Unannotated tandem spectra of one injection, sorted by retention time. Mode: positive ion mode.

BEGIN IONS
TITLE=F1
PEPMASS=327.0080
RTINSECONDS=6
98.9786 54
98.9958 7
100.1083 7
174.9870 79
174.9982 10
250.9878 100
327.0056 34
END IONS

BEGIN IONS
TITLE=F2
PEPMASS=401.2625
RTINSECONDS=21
112.8931 5
120.9689 5
136.9394 74
138.9383 100
202.9714 4
204.9752 14
218.9412 26
220.9423 63
236.9156 39
260.9301 15
300.9481 44
302.9476 86
318.9200 74
319.0089 6
END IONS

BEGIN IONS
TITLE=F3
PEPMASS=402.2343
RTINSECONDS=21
136.9386 91
137.9475 12
138.9381 100
139.9179 7
139.9443 14
156.0435 35
206.0115 11
218.9499 6
219.9461 41
220.9379 24
220.9536 12
221.9447 48
236.9167 25
237.9230 18
300.9476 14
301.9513 42
302.9514 28
303.9477 69
318.9214 71
319.9219 85
319.9398 14
END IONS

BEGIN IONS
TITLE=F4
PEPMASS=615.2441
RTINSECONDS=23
114.8860 10
114.8981 5
136.9395 12
138.9314 6
138.9377 38
218.9384 7
220.9383 39
234.9205 29
235.9156 11
236.9195 70
238.9080 29
307.0233 8
316.9087 27
316.9452 25
318.9164 100
320.9232 30
334.8817 4
334.8959 13
336.8879 26
336.9097 9
356.8504 4
416.8785 5
416.9002 88
418.8914 64
514.8560 52
514.8855 78
516.8677 62
516.8950 16
END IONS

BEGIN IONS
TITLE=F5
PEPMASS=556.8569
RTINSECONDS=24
112.8955 4
114.8944 22
136.9376 24
234.9227 13
278.9066 14
284.8067 28
294.8692 100
392.9102 12
425.1335 26
458.8741 27
556.8631 20
END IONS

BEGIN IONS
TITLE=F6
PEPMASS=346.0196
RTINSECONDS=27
113.1041 1
115.1249 3
142.0367 2
214.0535 8
240.0373 1
242.0137 11
284.0150 5
284.0240 21
302.0266 24
302.0517 2
329.0033 15
346.0203 100
END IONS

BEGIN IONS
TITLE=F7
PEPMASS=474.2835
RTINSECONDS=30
88.0761 5
88.1126 20
414.2127 5
472.7831 4
474.2827 100
END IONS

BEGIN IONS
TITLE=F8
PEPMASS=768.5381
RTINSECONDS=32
376.2596 100
393.2858 50
751.5095 11
768.5359 20
END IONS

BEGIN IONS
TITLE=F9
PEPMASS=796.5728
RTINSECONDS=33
376.2575 29
409.1610 50
410.1682 38
421.3181 100
796.5611 33
END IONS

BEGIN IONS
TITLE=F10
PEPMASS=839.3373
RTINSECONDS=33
425.1364 24
453.1665 100
463.3659 33
464.3685 20
839.3451 23
END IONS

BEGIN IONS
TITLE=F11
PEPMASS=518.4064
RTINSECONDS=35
143.1163 3
143.1549 100
518.4016 81
END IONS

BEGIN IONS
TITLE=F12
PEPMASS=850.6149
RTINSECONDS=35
376.2614 15
475.3634 100
850.6099 20
END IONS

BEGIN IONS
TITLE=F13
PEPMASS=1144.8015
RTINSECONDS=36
376.2588 67
377.2647 35
393.2864 100
394.2894 51
751.5103 18
752.4858 6
752.5208 24
768.5353 57
769.5365 92
1144.7928 62
END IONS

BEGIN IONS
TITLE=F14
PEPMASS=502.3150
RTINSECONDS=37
88.0778 6
88.1146 17
119.0848 6
415.2071 11
415.2252 2
502.3116 100
END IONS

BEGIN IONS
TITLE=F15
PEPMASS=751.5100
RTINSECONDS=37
337.1096 4
376.2585 100
437.1901 29
751.5133 46
END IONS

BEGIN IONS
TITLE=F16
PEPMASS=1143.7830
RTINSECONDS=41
376.2587 70
393.2873 100
751.5151 37
768.4904 4
768.5413 91
1143.7825 43
END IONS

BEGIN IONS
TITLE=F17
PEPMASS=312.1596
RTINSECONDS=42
88.1106 26
112.0792 10
141.0701 18
169.0669 5
227.0753 37
312.1579 100
END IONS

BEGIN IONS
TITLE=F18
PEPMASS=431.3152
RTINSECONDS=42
177.1223 4
395.2887 17
395.3058 18
431.3127 100
END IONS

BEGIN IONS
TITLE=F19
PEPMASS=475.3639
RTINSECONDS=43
59.0646 1
100.1110 1
100.1183 1
302.1855 3
376.2343 1
376.2603 39
415.2000 2
475.3643 100
END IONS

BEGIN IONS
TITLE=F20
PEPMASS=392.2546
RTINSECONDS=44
224.1389 6
271.9373 31
271.9593 2
308.1958 13
374.2492 33
392.2529 100
END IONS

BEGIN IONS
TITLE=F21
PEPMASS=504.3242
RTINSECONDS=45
383.9619 12
383.9875 20
401.9743 17
443.9852 100
444.0097 4
504.3208 47
END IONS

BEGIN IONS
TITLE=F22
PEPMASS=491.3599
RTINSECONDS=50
59.0656 5
83.0826 6
392.2510 100
END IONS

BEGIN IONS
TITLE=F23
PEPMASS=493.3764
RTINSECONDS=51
102.1226 78
102.1284 17
406.2542 100
END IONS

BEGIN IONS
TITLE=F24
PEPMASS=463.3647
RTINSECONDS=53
88.1110 5
88.1239 3
403.1353 14
463.3638 100
END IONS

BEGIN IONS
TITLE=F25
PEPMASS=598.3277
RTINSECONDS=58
88.1126 7
511.2258 18
598.3342 100
END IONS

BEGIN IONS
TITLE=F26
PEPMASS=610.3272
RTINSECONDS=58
355.0622 7
393.1446 4
511.2327 72
610.3241 100
END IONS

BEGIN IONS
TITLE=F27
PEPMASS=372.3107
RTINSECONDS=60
59.0633 14
85.0314 5
355.0861 10
355.1087 16
372.3070 100
END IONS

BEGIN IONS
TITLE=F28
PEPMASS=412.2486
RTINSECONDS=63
83.0956 16
100.1074 9
100.1177 4
100.1236 13
377.3053 25
412.2507 100
END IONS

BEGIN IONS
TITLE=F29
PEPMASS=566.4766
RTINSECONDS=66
146.9824 17
383.2453 7
450.2254 15
506.3284 23
507.2363 16
507.2519 100
507.2911 23
END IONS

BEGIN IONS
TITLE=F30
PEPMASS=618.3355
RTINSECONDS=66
377.0508 7
483.1333 8
500.1274 16
500.1606 24
559.1799 100
601.1921 52
601.2191 73
END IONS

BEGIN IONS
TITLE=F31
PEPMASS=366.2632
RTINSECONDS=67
88.0736 6
88.0790 7
88.1134 100
279.0978 20
366.2639 70
END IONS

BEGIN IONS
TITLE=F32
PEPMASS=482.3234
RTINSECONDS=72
104.1133 4
184.0732 20
464.3102 20
482.3202 100
END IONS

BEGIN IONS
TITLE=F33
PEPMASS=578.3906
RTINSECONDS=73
184.0743 12
502.3282 7
520.3391 100
578.3915 20
END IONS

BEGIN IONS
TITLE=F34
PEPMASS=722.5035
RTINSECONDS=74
133.0855 12
461.2079 23
705.4937 100
END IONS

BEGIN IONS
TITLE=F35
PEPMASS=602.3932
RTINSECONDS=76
104.1066 4
184.0723 10
526.3370 7
542.3083 7
544.3386 100
585.2573 4
602.3912 12
END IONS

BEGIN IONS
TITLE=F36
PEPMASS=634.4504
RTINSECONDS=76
177.1223 3
518.2473 7
572.1650 5
572.1802 8
574.2567 5
574.2736 15
634.4478 100
END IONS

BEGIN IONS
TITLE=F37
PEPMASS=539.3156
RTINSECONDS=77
104.1065 7
184.0764 7
319.1986 5
503.4031 7
504.4202 3
521.4139 9
539.3109 100
END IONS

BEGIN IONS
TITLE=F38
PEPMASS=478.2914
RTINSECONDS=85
263.2379 4
337.2723 91
460.2774 100
END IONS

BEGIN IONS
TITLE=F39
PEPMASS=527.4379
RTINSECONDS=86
59.0627 7
59.0698 1
510.3105 4
527.4352 100
END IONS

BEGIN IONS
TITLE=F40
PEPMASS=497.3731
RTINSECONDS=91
86.0970 4
104.1073 16
105.1105 4
124.9999 8
184.0729 100
185.0760 26
314.2796 5
479.3328 53
495.7603 5
END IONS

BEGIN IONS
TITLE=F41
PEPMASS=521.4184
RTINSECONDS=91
104.1085 14
105.1052 4
125.0005 7
184.0714 55
185.0770 24
223.1667 4
391.3525 10
461.2541 8
462.2592 38
503.3306 42
503.4059 9
503.4323 5
519.6628 15
521.4215 100
END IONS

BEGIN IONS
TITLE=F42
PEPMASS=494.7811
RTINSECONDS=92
88.1137 100
184.0733 72
END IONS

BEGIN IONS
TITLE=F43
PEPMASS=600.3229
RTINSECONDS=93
104.1098 9
105.1053 3
415.2529 42
437.2091 34
459.2326 6
459.2608 14
518.3187 83
518.3588 18
540.3064 26
600.3245 100
END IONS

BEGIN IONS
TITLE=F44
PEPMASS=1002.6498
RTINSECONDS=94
104.1069 2
184.0708 1
478.3159 2
496.3160 1
496.3429 7
518.3215 1
534.2860 2
534.3108 3
754.9908 1
910.5336 1
991.6849 10
992.6887 1
1002.6495 100
END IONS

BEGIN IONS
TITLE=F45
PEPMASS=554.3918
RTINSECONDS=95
104.1076 3
184.0719 10
478.3243 7
496.3388 100
554.3906 20
END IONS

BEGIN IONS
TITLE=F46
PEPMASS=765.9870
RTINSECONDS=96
459.2284 7
459.2473 14
459.2585 11
518.3209 100
END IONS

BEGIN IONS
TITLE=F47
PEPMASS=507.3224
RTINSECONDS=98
104.1069 3
184.0719 4
351.1978 4
459.2499 14
462.2611 3
477.7975 6
478.3303 13
496.3403 69
507.3251 100
END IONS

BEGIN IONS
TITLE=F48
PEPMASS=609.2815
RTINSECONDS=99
104.1095 6
184.0724 4
251.9550 2
386.1586 5
416.1454 2
434.1541 3
478.3264 12
493.2193 5
493.2326 13
496.3381 12
504.3400 3
522.3575 58
534.2879 3
549.2495 9
591.4564 4
592.4662 13
609.2802 100
END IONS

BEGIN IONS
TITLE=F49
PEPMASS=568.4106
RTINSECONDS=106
104.1067 7
184.0737 38
492.3380 4
509.2644 27
510.3558 100
568.4121 12
END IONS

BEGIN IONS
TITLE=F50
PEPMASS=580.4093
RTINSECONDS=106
184.0741 11
504.3388 7
522.3526 100
580.4037 21
END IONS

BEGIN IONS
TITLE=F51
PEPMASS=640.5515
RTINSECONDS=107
100.1109 8
100.1204 3
184.0779 1
261.2020 2
580.3301 5
580.4022 18
622.4152 2
640.5486 100
END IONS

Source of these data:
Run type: pooled QC
Method: positive mode
Project: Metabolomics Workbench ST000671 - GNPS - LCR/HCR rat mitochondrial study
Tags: Metabolomics Workbench, ST000671, MS analysis
